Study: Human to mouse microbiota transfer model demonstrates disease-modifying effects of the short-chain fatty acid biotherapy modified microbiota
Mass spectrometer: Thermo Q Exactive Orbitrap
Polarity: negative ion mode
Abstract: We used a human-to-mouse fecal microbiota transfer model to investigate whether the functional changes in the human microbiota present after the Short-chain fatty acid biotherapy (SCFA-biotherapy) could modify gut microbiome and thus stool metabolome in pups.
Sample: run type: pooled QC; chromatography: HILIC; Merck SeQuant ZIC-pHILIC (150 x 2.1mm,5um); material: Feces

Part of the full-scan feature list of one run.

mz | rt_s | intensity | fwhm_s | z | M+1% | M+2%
743.0693 | 1002 | 1.5e5 | 14 | - | - | -
236.1050 | 1002 | 1.2e5 | 22 | - | - | -
516.7744 | 1002 | 1.0e5 | 23 | - | - | -
352.8563 | 1002 | 9.8e4 | 15 | - | - | -
267.0354 | 1002 | 9.8e4 | 9 | - | - | -
840.0411 | 1002 | 7.3e4 | 14 | - | - | -
308.9683 | 1002 | 6.7e4 | 11 | - | - | -
178.9397 | 1002 | 6.5e4 | 19 | - | - | -
154.9960 | 1002 | 6.5e4 | 11 | - | - | -
322.8474 | 1002 | 5.8e4 | 7 | - | - | -
226.8951 | 1002 | 5.7e4 | 23 | - | - | -
221.0819 | 1002 | 5.1e4 | 40 | - | - | -
356.8614 | 1002 | 4.8e4 | 18 | - | - | -
96.9628 | 1003 | 2.4e5 | 22 | - | - | -
274.1406 | 1003 | 2.3e5 | 15 | 1 | 18 | -
238.8977 | 1003 | 1.2e5 | 32 | - | - | -
374.8341 | 1003 | 1.2e5 | 32 | - | - | -
282.5217 | 1003 | 9.0e4 | 6 | - | - | -
210.9175 | 1003 | 5.8e4 | 62 | - | - | -
118.9576 | 1003 | 5.2e4 | 18 | - | - | -
220.1785 | 1003 | 4.8e4 | 18 | - | - | -
133.0059 | 1004 | 3.8e5 | 16 | - | - | -
220.8993 | 1004 | 1.7e5 | 32 | - | - | -
133.0355 | 1004 | 7.1e4 | 8 | - | - | -
132.9756 | 1004 | 6.8e4 | 8 | - | - | -
202.9337 | 1004 | 6.3e4 | 41 | - | - | -
252.9241 | 1004 | 5.8e4 | 15 | - | - | -
199.1338 | 1004 | 5.2e4 | 25 | - | - | -
154.9281 | 1004 | 5.0e4 | 12 | - | - | -
234.9259 | 1004 | 4.9e4 | 12 | - | - | -
133.0277 | 1005 | 3.7e5 | 6 | - | - | -
96.9776 | 1005 | 2.2e5 | 8 | - | - | -
176.9421 | 1005 | 1.9e5 | 92 | - | - | -
309.5062 | 1005 | 1.9e5 | 8 | - | - | -
132.9938 | 1005 | 1.3e5 | 8 | - | - | -
294.8672 | 1005 | 1.3e5 | 42 | - | - | -
317.0986 | 1005 | 8.5e4 | 12 | - | - | -
260.1251 | 1005 | 7.1e4 | 9 | - | - | -
132.9724 | 1005 | 5.8e4 | 16 | - | - | -
620.7637 | 1005 | 5.8e4 | 20 | - | - | -
